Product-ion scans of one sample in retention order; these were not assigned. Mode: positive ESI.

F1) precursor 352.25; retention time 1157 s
111.03 3
143.35 4
160.92 7
170.93 5
187.12 15
189.45 4
194.98 4
197.05 8
215.07 5
225.17 5
227.19 5
233.38 10
261.44 5
264.21 4
279.48 4
281.28 14
282.00 7
289.33 4
298.23 4
299.11 67
306.94 15
308.51 3
315.93 10
317.15 100
321.32 4
334.34 9
335.17 36
352.20 26

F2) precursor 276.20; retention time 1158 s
107.07 6
140.19 3
142.94 3
146.84 5
223.65 16
231.09 11
234.92 100
246.09 5
248.23 16
249.38 5
252.71 23
258.16 35
259.30 3
261.12 3
276.18 74

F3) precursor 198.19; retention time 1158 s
66.94 3
72.14 6
81.01 5
82.03 3
83.02 3
83.91 10
94.07 5
94.92 6
96.07 6
97.00 10
97.91 6
107.12 8
109.99 5
111.07 8
112.05 4
115.16 4
122.14 7
128.86 4
131.11 5
143.12 5
157.13 13
157.93 100
162.99 14
163.95 3
167.02 4
171.10 4
181.06 54
186.88 4

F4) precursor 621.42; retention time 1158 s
199.19 22
338.08 1
391.15 9
429.51 8
464.04 4
512.15 9
556.90 6
563.43 9
575.49 5
583.28 7
584.73 4
585.38 2
602.14 11
603.01 19
603.54 5
604.61 4
621.49 100

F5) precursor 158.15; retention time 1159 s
75.87 1
88.04 1
96.97 2
98.07 1
102.01 35
106.96 5
112.05 1
113.91 1
116.08 3
116.82 24
125.90 1
137.47 5
139.96 1
158.06 100

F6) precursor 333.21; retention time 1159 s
108.93 4
113.06 11
129.01 3
144.92 3
187.20 12
196.95 4
201.12 13
203.21 3
205.02 22
206.99 4
213.11 4
223.09 9
225.25 4
231.10 5
235.02 3
249.30 4
251.11 8
252.22 4
261.15 4
266.94 6
277.06 3
279.22 21
287.24 8
288.85 5
297.16 39
315.17 100
324.80 6
333.09 5

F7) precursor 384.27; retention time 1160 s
117.09 9
154.91 8
159.24 7
183.02 13
187.18 45
201.15 77
203.10 17
211.14 9
217.16 13
219.06 7
221.31 16
233.22 38
243.97 7
263.22 26
279.12 9
281.04 24
299.11 100
312.99 14
317.09 43
321.89 13
331.16 28
342.99 22
348.71 10
349.29 16
355.74 7
357.34 13
366.19 14
384.23 15

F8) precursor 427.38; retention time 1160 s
128.95 39
180.20 3
204.83 3
209.04 3
215.14 4
257.79 2
269.00 100
286.98 42
287.64 5
300.35 6
310.45 3
315.19 9
325.02 8
326.97 6
339.16 7
347.05 2
377.11 9
382.21 3
382.87 2
385.95 2
391.23 14
399.91 5
406.30 5
409.06 15
409.67 16
410.56 5
413.78 2
418.11 17

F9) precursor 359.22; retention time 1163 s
109.06 9
133.03 4
143.17 2
144.98 8
160.99 14
171.00 4
179.05 6
186.95 4
188.95 21
197.14 3
239.07 2
285.24 2
313.25 3
323.15 6
340.64 7
341.14 100

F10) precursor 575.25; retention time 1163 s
171.20 2
183.02 6
211.24 2
226.93 3
229.30 7
239.29 25
241.28 3
257.04 11
271.40 5
277.45 2
318.96 2
319.68 5
325.39 4
331.30 6
347.25 2
349.19 100
355.11 7
385.49 2
388.23 3
395.30 6
399.20 4
409.22 2
459.39 3
476.92 2
507.17 3
536.42 4
557.06 75
558.12 4

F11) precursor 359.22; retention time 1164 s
108.99 9
118.01 3
133.07 2
145.12 2
146.05 3
158.99 2
161.05 8
162.08 7
171.16 2
172.05 4
179.18 7
180.07 2
189.04 10
189.94 9
198.11 2
278.01 7
296.25 5
313.32 2
318.85 7
323.16 2
341.16 37
342.18 100
343.08 5
358.89 3

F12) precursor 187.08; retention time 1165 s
88.00 3
90.93 1
96.95 3
105.07 2
106.91 1
109.03 1
114.84 5
124.98 3
129.10 2
130.16 2
130.97 15
132.01 1
135.90 1
136.88 1
141.12 4
142.85 6
144.12 4
145.11 3
145.97 13
155.02 5
156.00 1
159.14 3
164.01 3
165.86 3
169.08 8
175.65 1
178.07 2
187.06 100

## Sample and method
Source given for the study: sea water
Mass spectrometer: TSQ Vantage (Thermo Scientific)
Run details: material: surface seawater; method: reverse phase LC, TSQ Vantage SRM, ESI; setting: coastal bay, surface water
Study: MetaboLights MTBLS293 - GNPS Metabolites from surface seawater collected in Narragansett Bay
Keywords: sea water
